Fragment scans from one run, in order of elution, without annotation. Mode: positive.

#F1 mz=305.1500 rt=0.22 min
- m/z: 90.9768 | I: 4
- m/z: 106.9507 | I: 10
- m/z: 122.9247 | I: 100
- m/z: 142.9480 | I: 4
- m/z: 169.9863 | I: 8
- m/z: 191.0764 | I: 7
- m/z: 236.9051 | I: 11
- m/z: 237.0309 | I: 5
- m/z: 237.0696 | I: 10

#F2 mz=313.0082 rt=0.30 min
- m/z: 120.9669 | I: 23
- m/z: 146.0276 | I: 7
- m/z: 151.9841 | I: 11
- m/z: 170.0131 | I: 10
- m/z: 180.9047 | I: 11
- m/z: 185.9605 | I: 7
- m/z: 187.9573 | I: 26
- m/z: 188.0242 | I: 34
- m/z: 189.0268 | I: 7
- m/z: 192.0328 | I: 100
- m/z: 194.0513 | I: 8
- m/z: 197.9519 | I: 82
- m/z: 199.9906 | I: 8
- m/z: 206.0341 | I: 7
- m/z: 214.9989 | I: 8
- m/z: 215.9641 | I: 12
- m/z: 222.9834 | I: 62
- m/z: 249.9566 | I: 8
- m/z: 266.9744 | I: 11
- m/z: 270.0247 | I: 9
- m/z: 295.0211 | I: 39
- m/z: 313.0067 | I: 8

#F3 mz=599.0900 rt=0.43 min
- m/z: 198.9684 | I: 4
- m/z: 216.9785 | I: 97
- m/z: 335.0060 | I: 100
- m/z: 467.0481 | I: 26

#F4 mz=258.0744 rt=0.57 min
- m/z: 86.0967 | I: 4
- m/z: 104.1071 | I: 100
- m/z: 124.9998 | I: 6
- m/z: 128.0024 | I: 6
- m/z: 130.1524 | I: 3
- m/z: 146.0128 | I: 16
- m/z: 164.0236 | I: 19
- m/z: 166.1122 | I: 3
- m/z: 174.0078 | I: 4
- m/z: 184.0740 | I: 7
- m/z: 197.8913 | I: 5
- m/z: 215.9025 | I: 5
- m/z: 218.0705 | I: 18
- m/z: 228.0539 | I: 4
- m/z: 258.0710 | I: 17

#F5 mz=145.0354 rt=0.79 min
- m/z: 62.9296 | I: 5
- m/z: 72.0812 | I: 19
- m/z: 78.9972 | I: 2
- m/z: 84.0809 | I: 2
- m/z: 84.9599 | I: 12
- m/z: 86.0602 | I: 4
- m/z: 86.0964 | I: 2
- m/z: 97.0079 | I: 5
- m/z: 98.0599 | I: 2
- m/z: 102.0914 | I: 5
- m/z: 112.1122 | I: 5
- m/z: 118.9675 | I: 5
- m/z: 121.9663 | I: 33
- m/z: 122.0194 | I: 100
- m/z: 126.9555 | I: 7

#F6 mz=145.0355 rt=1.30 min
- m/z: 72.0811 | I: 7
- m/z: 84.9598 | I: 14
- m/z: 97.0077 | I: 6
- m/z: 102.0010 | I: 7
- m/z: 121.9663 | I: 20
- m/z: 122.0194 | I: 100
- m/z: 126.9556 | I: 5

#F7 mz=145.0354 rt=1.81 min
- m/z: 62.9296 | I: 4
- m/z: 72.0811 | I: 4
- m/z: 84.9599 | I: 15
- m/z: 97.0078 | I: 7
- m/z: 104.0091 | I: 3
- m/z: 118.9674 | I: 3
- m/z: 121.9663 | I: 17
- m/z: 122.0193 | I: 100
- m/z: 126.9560 | I: 4

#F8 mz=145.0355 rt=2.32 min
- m/z: 62.9296 | I: 4
- m/z: 72.0810 | I: 2
- m/z: 78.9973 | I: 3
- m/z: 84.9599 | I: 14
- m/z: 97.0077 | I: 6
- m/z: 117.0702 | I: 3
- m/z: 121.9662 | I: 25
- m/z: 122.0193 | I: 100

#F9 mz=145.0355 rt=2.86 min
- m/z: 62.9295 | I: 3
- m/z: 84.9599 | I: 12
- m/z: 97.0076 | I: 7
- m/z: 102.9703 | I: 2
- m/z: 103.9557 | I: 2
- m/z: 104.0088 | I: 3
- m/z: 121.9663 | I: 12
- m/z: 122.0194 | I: 100

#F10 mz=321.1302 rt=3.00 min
- m/z: 86.0965 | I: 8
- m/z: 95.9665 | I: 7
- m/z: 102.1263 | I: 7
- m/z: 104.9290 | I: 7
- m/z: 321.1313 | I: 100

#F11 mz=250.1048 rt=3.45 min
- m/z: 53.9290 | I: 4
- m/z: 55.9163 | I: 4
- m/z: 70.9261 | I: 5
- m/z: 84.9597 | I: 7
- m/z: 125.0948 | I: 5
- m/z: 175.9101 | I: 6
- m/z: 185.9272 | I: 9
- m/z: 203.9393 | I: 14
- m/z: 208.9441 | I: 12
- m/z: 226.9315 | I: 5
- m/z: 226.9553 | I: 38
- m/z: 250.1051 | I: 100

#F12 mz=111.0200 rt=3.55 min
- m/z: 55.0548 | I: 2
- m/z: 56.9654 | I: 2
- m/z: 69.9343 | I: 5
- m/z: 70.0656 | I: 2
- m/z: 70.9422 | I: 23
- m/z: 70.9582 | I: 19
- m/z: 77.9989 | I: 3
- m/z: 78.9992 | I: 2
- m/z: 87.0042 | I: 29
- m/z: 88.0044 | I: 100
- m/z: 88.9526 | I: 10
- m/z: 88.9686 | I: 5
- m/z: 89.0020 | I: 26
- m/z: 93.0702 | I: 2
- m/z: 97.0096 | I: 43
- m/z: 98.0073 | I: 9

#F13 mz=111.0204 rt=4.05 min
- m/z: 69.9343 | I: 3
- m/z: 70.9422 | I: 7
- m/z: 70.9582 | I: 8
- m/z: 78.9990 | I: 3
- m/z: 87.0042 | I: 11
- m/z: 88.0044 | I: 100
- m/z: 88.9523 | I: 3
- m/z: 88.9686 | I: 3
- m/z: 89.0021 | I: 21
- m/z: 97.0096 | I: 38
- m/z: 98.0072 | I: 9

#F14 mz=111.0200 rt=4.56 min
- m/z: 70.9422 | I: 6
- m/z: 70.9583 | I: 6
- m/z: 77.9990 | I: 2
- m/z: 78.9990 | I: 3
- m/z: 87.0042 | I: 11
- m/z: 88.0044 | I: 100
- m/z: 89.0021 | I: 24
- m/z: 97.0097 | I: 37
- m/z: 98.0074 | I: 9

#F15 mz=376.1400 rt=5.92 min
- m/z: 93.0703 | I: 4
- m/z: 233.0474 | I: 8
- m/z: 277.0371 | I: 14
- m/z: 278.0435 | I: 18
- m/z: 291.0536 | I: 8
- m/z: 291.1245 | I: 14
- m/z: 293.0327 | I: 10
- m/z: 295.0473 | I: 69
- m/z: 309.0624 | I: 28
- m/z: 311.0784 | I: 29
- m/z: 319.0857 | I: 20
- m/z: 320.0916 | I: 35
- m/z: 323.0801 | I: 12
- m/z: 325.0952 | I: 12
- m/z: 333.0989 | I: 39
- m/z: 334.1035 | I: 6
- m/z: 335.1171 | I: 6
- m/z: 335.1537 | I: 13
- m/z: 336.0973 | I: 4
- m/z: 352.1288 | I: 10
- m/z: 353.1263 | I: 100
- m/z: 354.1290 | I: 9

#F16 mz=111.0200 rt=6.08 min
- m/z: 70.9421 | I: 3
- m/z: 70.9582 | I: 4
- m/z: 77.9990 | I: 4
- m/z: 78.9990 | I: 4
- m/z: 87.0042 | I: 21
- m/z: 88.0043 | I: 100
- m/z: 89.0021 | I: 23
- m/z: 97.0096 | I: 37
- m/z: 98.0073 | I: 8

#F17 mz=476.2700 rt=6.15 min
- m/z: 57.0705 | I: 4
- m/z: 120.9662 | I: 14
- m/z: 145.9980 | I: 2
- m/z: 164.0082 | I: 4
- m/z: 176.9931 | I: 4
- m/z: 195.0035 | I: 14
- m/z: 313.2733 | I: 42
- m/z: 314.2764 | I: 4
- m/z: 415.2222 | I: 30
- m/z: 433.2325 | I: 100
- m/z: 434.2362 | I: 9
- m/z: 476.2716 | I: 17

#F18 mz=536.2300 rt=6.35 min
- m/z: 141.1654 | I: 6
- m/z: 181.0523 | I: 6
- m/z: 184.0739 | I: 24
- m/z: 195.0686 | I: 7
- m/z: 209.0842 | I: 8
- m/z: 213.9425 | I: 28
- m/z: 215.9570 | I: 71
- m/z: 228.9413 | I: 25
- m/z: 271.9826 | I: 100
- m/z: 323.6933 | I: 7
- m/z: 475.1777 | I: 29

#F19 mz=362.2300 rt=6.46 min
- m/z: 67.0549 | I: 7
- m/z: 79.0544 | I: 5
- m/z: 81.0701 | I: 8
- m/z: 91.0545 | I: 12
- m/z: 93.0291 | I: 6
- m/z: 93.0701 | I: 8
- m/z: 95.0857 | I: 11
- m/z: 107.0860 | I: 7
- m/z: 131.0869 | I: 5
- m/z: 302.2244 | I: 6
- m/z: 350.2237 | I: 5
- m/z: 362.2309 | I: 100

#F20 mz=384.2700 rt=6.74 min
- m/z: 82.0465 | I: 6
- m/z: 113.0337 | I: 5
- m/z: 146.8443 | I: 6
- m/z: 227.0848 | I: 11
- m/z: 263.2069 | I: 7
- m/z: 283.1463 | I: 100
- m/z: 286.2788 | I: 6
- m/z: 339.2090 | I: 31

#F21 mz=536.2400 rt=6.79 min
- m/z: 57.0702 | I: 4
- m/z: 72.0446 | I: 4
- m/z: 99.0439 | I: 4
- m/z: 173.0812 | I: 19
- m/z: 195.9461 | I: 29
- m/z: 213.9564 | I: 100
- m/z: 226.9406 | I: 7
- m/z: 242.3005 | I: 4
- m/z: 269.9826 | I: 49
- m/z: 370.1801 | I: 4
- m/z: 458.9028 | I: 5

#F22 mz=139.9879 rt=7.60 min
- m/z: 56.9653 | I: 2
- m/z: 57.9353 | I: 18
- m/z: 74.0967 | I: 8
- m/z: 98.9614 | I: 8
- m/z: 116.9720 | I: 100
- m/z: 139.9880 | I: 5

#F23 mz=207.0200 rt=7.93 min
- m/z: 115.9642 | I: 100
- m/z: 116.9723 | I: 5
- m/z: 133.9748 | I: 24
- m/z: 156.9906 | I: 4
- m/z: 165.9911 | I: 6
- m/z: 184.0016 | I: 10

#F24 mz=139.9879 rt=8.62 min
- m/z: 57.9353 | I: 18
- m/z: 74.0967 | I: 9
- m/z: 98.9614 | I: 7
- m/z: 116.9720 | I: 100
- m/z: 139.9880 | I: 5

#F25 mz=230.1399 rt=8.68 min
- m/z: 58.0656 | I: 6
- m/z: 108.0384 | I: 7
- m/z: 148.0869 | I: 34
- m/z: 230.1418 | I: 100

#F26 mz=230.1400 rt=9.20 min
- m/z: 52.9242 | I: 5
- m/z: 56.0722 | I: 5
- m/z: 148.0878 | I: 15
- m/z: 151.8936 | I: 6
- m/z: 189.1148 | I: 9
- m/z: 204.7724 | I: 7
- m/z: 230.1420 | I: 100

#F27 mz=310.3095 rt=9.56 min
- m/z: 115.0192 | I: 4
- m/z: 160.9654 | I: 7
- m/z: 246.9756 | I: 26
- m/z: 284.0635 | I: 4
- m/z: 310.3095 | I: 100

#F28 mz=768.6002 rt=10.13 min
- m/z: 79.0542 | I: 9
- m/z: 81.0703 | I: 12
- m/z: 95.0858 | I: 11
- m/z: 174.2135 | I: 7
- m/z: 326.9294 | I: 8
- m/z: 341.3068 | I: 15
- m/z: 598.6305 | I: 8
- m/z: 627.5322 | I: 13
- m/z: 631.0846 | I: 6
- m/z: 641.7233 | I: 7
- m/z: 673.5855 | I: 9
- m/z: 768.5960 | I: 100

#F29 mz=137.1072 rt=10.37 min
- m/z: 109.0765 | I: 8
- m/z: 137.1073 | I: 100

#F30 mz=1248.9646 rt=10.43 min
- m/z: 70.9537 | I: 5
- m/z: 523.8969 | I: 6
- m/z: 550.8091 | I: 6
- m/z: 576.9945 | I: 6
- m/z: 586.5178 | I: 100
- m/z: 587.5239 | I: 54
- m/z: 685.4392 | I: 38
- m/z: 686.4387 | I: 20

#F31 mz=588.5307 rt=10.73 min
- m/z: 223.7576 | I: 89
- m/z: 444.2934 | I: 97
- m/z: 480.0275 | I: 100
- m/z: 495.9934 | I: 100

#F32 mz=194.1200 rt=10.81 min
- m/z: 53.0033 | I: 5
- m/z: 58.0658 | I: 14
- m/z: 75.9478 | I: 6
- m/z: 135.0442 | I: 55
- m/z: 194.1171 | I: 100

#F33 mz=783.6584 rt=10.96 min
- m/z: 61.0289 | I: 3
- m/z: 69.0704 | I: 3
- m/z: 81.0699 | I: 3
- m/z: 82.0656 | I: 3
- m/z: 85.0287 | I: 3
- m/z: 91.9146 | I: 3
- m/z: 95.0852 | I: 4
- m/z: 97.0286 | I: 4
- m/z: 97.1014 | I: 3
- m/z: 108.9541 | I: 3
- m/z: 155.9328 | I: 3
- m/z: 159.1526 | I: 3
- m/z: 229.8477 | I: 3
- m/z: 252.2692 | I: 18
- m/z: 264.2686 | I: 100
- m/z: 265.2715 | I: 38
- m/z: 282.2801 | I: 3
- m/z: 498.3118 | I: 3
- m/z: 499.3131 | I: 4
- m/z: 556.0364 | I: 3
- m/z: 580.2111 | I: 3
- m/z: 603.5969 | I: 5

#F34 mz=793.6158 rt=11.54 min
- m/z: 82.0651 | I: 2
- m/z: 252.2688 | I: 10
- m/z: 253.2701 | I: 2
- m/z: 262.2532 | I: 3
- m/z: 264.2686 | I: 100
- m/z: 265.2719 | I: 24
- m/z: 282.2794 | I: 3
- m/z: 289.9867 | I: 3
- m/z: 339.9104 | I: 2
- m/z: 385.7431 | I: 2
- m/z: 488.2686 | I: 2
- m/z: 507.2089 | I: 2
- m/z: 613.6114 | I: 2
- m/z: 645.2724 | I: 2
- m/z: 775.4341 | I: 3
- m/z: 793.6213 | I: 9

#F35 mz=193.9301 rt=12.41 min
- m/z: 58.0658 | I: 24
- m/z: 72.9376 | I: 4
- m/z: 82.9338 | I: 2
- m/z: 90.9471 | I: 3
- m/z: 111.8790 | I: 2
- m/z: 111.9685 | I: 6
- m/z: 113.9639 | I: 4
- m/z: 129.1099 | I: 3
- m/z: 129.9790 | I: 4
- m/z: 135.0442 | I: 100
- m/z: 140.8511 | I: 2
- m/z: 141.9708 | I: 10
- m/z: 146.9746 | I: 3
- m/z: 170.9145 | I: 23
- m/z: 170.9736 | I: 6
- m/z: 188.9249 | I: 44
- m/z: 193.9303 | I: 29

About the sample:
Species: Mus musculus
Instrument: Q Exactive
Preparation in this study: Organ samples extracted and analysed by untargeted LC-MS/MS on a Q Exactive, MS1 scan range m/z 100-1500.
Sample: material: brain; sex: female
Title: ABX 3D Mouse Plates 22-28
